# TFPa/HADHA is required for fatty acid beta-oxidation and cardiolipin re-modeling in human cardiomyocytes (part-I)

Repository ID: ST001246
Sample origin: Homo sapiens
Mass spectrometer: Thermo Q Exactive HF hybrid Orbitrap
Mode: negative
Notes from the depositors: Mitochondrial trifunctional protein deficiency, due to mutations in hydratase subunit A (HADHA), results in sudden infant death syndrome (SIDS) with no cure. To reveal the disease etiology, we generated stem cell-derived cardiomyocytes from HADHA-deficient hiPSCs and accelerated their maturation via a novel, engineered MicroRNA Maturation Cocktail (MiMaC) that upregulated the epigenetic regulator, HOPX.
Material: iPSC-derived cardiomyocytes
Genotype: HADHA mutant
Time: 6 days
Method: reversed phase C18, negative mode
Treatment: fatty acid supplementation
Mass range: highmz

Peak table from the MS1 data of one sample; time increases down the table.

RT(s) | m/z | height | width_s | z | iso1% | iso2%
38 | 1537.9833 | 5.4e4 | 3 | 1 | 57 | -
38 | 1875.2556 | 4.3e4 | 2 | 1 | 122 | 75
38 | 1560.0250 | 3.1e4 | 2 | 1 | 97 | 50
38 | 1912.2352 | 2.8e4 | 2 | 1 | 98 | 63
38 | 1546.0097 | 2.1e4 | 2 | 1 | 108 | 58
38 | 1535.9809 | 6.7e4 | 2 | 1 | 99 | -
38 | 1911.2323 | 2.4e4 | 2 | - | - | -
73 | 1438.8155 | 4.1e4 | 2 | 1 | 72 | 31
73 | 1416.8339 | 3.0e4 | 2 | 1 | 75 | 34
187 | 1278.0131 | 1.4e5 | 2 | 1 | 83 | 32
187 | 1284.0303 | 1.2e5 | 1 | 1 | 75 | 32
187 | 1202.0281 | 1.1e5 | 2 | 1 | 75 | 37
187 | 1360.0171 | 9.3e4 | 2 | 1 | 75 | 29
187 | 1584.2676 | 4.5e4 | 1 | 1 | 103 | 50
187 | 1366.0366 | 4.4e4 | 1 | 1 | 96 | 38
187 | 1502.2641 | 3.3e4 | 2 | 1 | 101 | 54
187 | 1379.9943 | 3.1e4 | 2 | 1 | 52 | 45
187 | 1295.9864 | 3.0e4 | 2 | 1 | 85 | 72
187 | 1465.9842 | 2.8e4 | 2 | - | - | -
187 | 1508.2806 | 2.8e4 | 1 | 1 | 109 | 52
187 | 1262.0412 | 2.7e4 | 2 | 1 | 95 | 51
187 | 1318.0065 | 2.6e4 | 2 | 1 | 75 | 39
187 | 1442.0255 | 2.6e4 | 2 | 1 | 100 | -
187 | 1590.2849 | 2.6e4 | 1 | 1 | 106 | 55
187 | 1213.9840 | 2.3e4 | 1 | 1 | 62 | 62
187 | 1690.2327 | 2.2e4 | 1 | 1 | 85 | 61
187 | 1354.0015 | 2.0e4 | 2 | 1 | 84 | 52
187 | 1389.9958 | 2.0e4 | 2 | 1 | 87 | 57
187 | 1271.9974 | 1.9e4 | 1 | 1 | 74 | 40
187 | 1217.7694 | 1.7e4 | 2 | 1 | 61 | -
187 | 1324.0246 | 3.2e4 | 2 | 1 | 73 | 38
187 | 1242.0195 | 2.4e4 | 2 | 1 | 88 | 29
187 | 1666.2730 | 2.2e4 | 1 | 1 | 100 | 49
187 | 1377.9885 | 2.1e4 | 2 | 1 | 98 | -
187 | 1383.9760 | 2.5e4 | 2 | 1 | 84 | -
187 | 1466.9869 | 2.2e4 | 2 | 1 | 49 | -
188 | 1241.7309 | 1.9e4 | 3 | 1 | 74 | -
199 | 1215.6297 | 4.1e4 | 1 | - | - | -
199 | 1247.3235 | 2.9e4 | 1 | 1 | 80 | -
199 | 1517.4999 | 2.5e4 | 1 | 1 | 90 | 45
199 | 1223.5618 | 1.7e4 | 1 | - | - | -
200 | 1215.5580 | 7.3e4 | 2 | - | - | -
200 | 1871.7610 | 5.6e4 | 2 | - | - | -
200 | 1785.7233 | 2.7e4 | 3 | 1 | 118 | 83
201 | 1219.6558 | 4.0e4 | 2 | 1 | 92 | 37
201 | 1872.7636 | 6.9e4 | 3 | 1 | 68 | 28
201 | 1216.5606 | 2.4e4 | 3 | 1 | 25 | -
201 | 1517.5001 | 2.4e4 | 1 | 1 | 84 | 44
202 | 1215.6297 | 4.3e4 | 2 | 1 | 90 | 48
202 | 1247.3229 | 3.0e4 | 1 | 1 | 72 | 31
202 | 1209.5454 | 3.0e4 | 1 | 1 | 81 | 41
202 | 1834.7242 | 2.3e4 | 3 | 1 | 31 | -
217 | 1590.0248 | 1.7e4 | 2 | 1 | 71 | 37
218 | 1564.0122 | 3.8e4 | 2 | 1 | 70 | 36
218 | 1585.9960 | 3.0e4 | 2 | 1 | 88 | 82
218 | 1540.0144 | 1.9e4 | 2 | 1 | 106 | 51
218 | 1561.9962 | 2.0e4 | 2 | 1 | 104 | -
221 | 1249.7078 | 7.0e4 | 2 | 1 | 73 | 31
221 | 1225.6637 | 2.9e4 | 2 | 1 | 73 | 60
221 | 1271.6875 | 1.8e4 | 2 | - | - | -
221 | 1331.7128 | 1.7e4 | 2 | - | - | -
224 | 1213.7464 | 3.3e4 | 2 | 1 | 70 | 29
225 | 1835.6476 | 2.1e4 | 2 | 1 | 105 | -
225 | 1472.3466 | 2.4e4 | 2 | 2 | 172 | -
225 | 1473.3498 | 3.8e4 | 2 | 1 | 45 | -
226 | 1473.8506 | 2.7e4 | 2 | - | - | -
226 | 1373.6812 | 1.9e4 | 2 | 1 | 63 | -
226 | 1719.8615 | 1.8e4 | 1 | 1 | 112 | 85
226 | 1315.7165 | 1.4e5 | 2 | 1 | 71 | 26
226 | 1219.6969 | 1.4e5 | 2 | 1 | 63 | 26
226 | 1301.7008 | 6.0e4 | 2 | 1 | 71 | 29
226 | 1337.6981 | 4.4e4 | 3 | 1 | 68 | 30
226 | 1397.7207 | 2.4e4 | 2 | 1 | 67 | 23
226 | 1207.6272 | 2.1e4 | 2 | 1 | 64 | -
226 | 1353.6718 | 2.0e4 | 2 | 1 | 65 | -
226 | 1638.0351 | 1.8e4 | 2 | 1 | 113 | -
226 | 1383.7091 | 1.8e4 | 2 | 1 | 70 | 34
226 | 1253.6318 | 1.7e4 | 2 | 1 | 61 | -
226 | 1236.6828 | 1.0e5 | 2 | 1 | 73 | 29
226 | 1249.6805 | 5.7e4 | 2 | 1 | 69 | 30
226 | 1291.6739 | 5.3e4 | 3 | 1 | 72 | 75
226 | 1972.2289 | 4.5e4 | 2 | 1 | 100 | 63
226 | 1271.6637 | 4.2e4 | 2 | 1 | 63 | 32
226 | 1331.6861 | 3.3e4 | 2 | 1 | 67 | 38
226 | 1294.6506 | 3.2e4 | 3 | 1 | 60 | 39
226 | 1616.0475 | 2.3e4 | 2 | 1 | 93 | 59
226 | 1241.6766 | 2.1e4 | 3 | 1 | 66 | 40
226 | 1318.6880 | 1.9e4 | 2 | 1 | 74 | 32
226 | 1516.8415 | 1.9e4 | 3 | 1 | 97 | 56
226 | 1255.6940 | 1.2e5 | 2 | 1 | 73 | 29
226 | 1640.0460 | 5.3e4 | 2 | 1 | 92 | 50
226 | 1994.2134 | 5.0e4 | 2 | 1 | 117 | 70
226 | 1231.6524 | 4.6e4 | 2 | 1 | 67 | -
226 | 1662.0293 | 4.3e4 | 2 | 1 | 95 | 63
226 | 1277.6753 | 3.5e4 | 3 | 1 | 67 | 43
226 | 1313.6527 | 2.2e4 | 3 | 1 | 80 | 67
226 | 1267.6258 | 2.1e4 | 3 | 1 | 82 | 85
230 | 1513.9949 | 2.2e4 | 2 | 1 | 91 | 48
231 | 1492.0138 | 2.4e4 | 2 | 1 | 89 | 51
231 | 1259.7279 | 1.8e4 | 3 | 1 | 78 | -
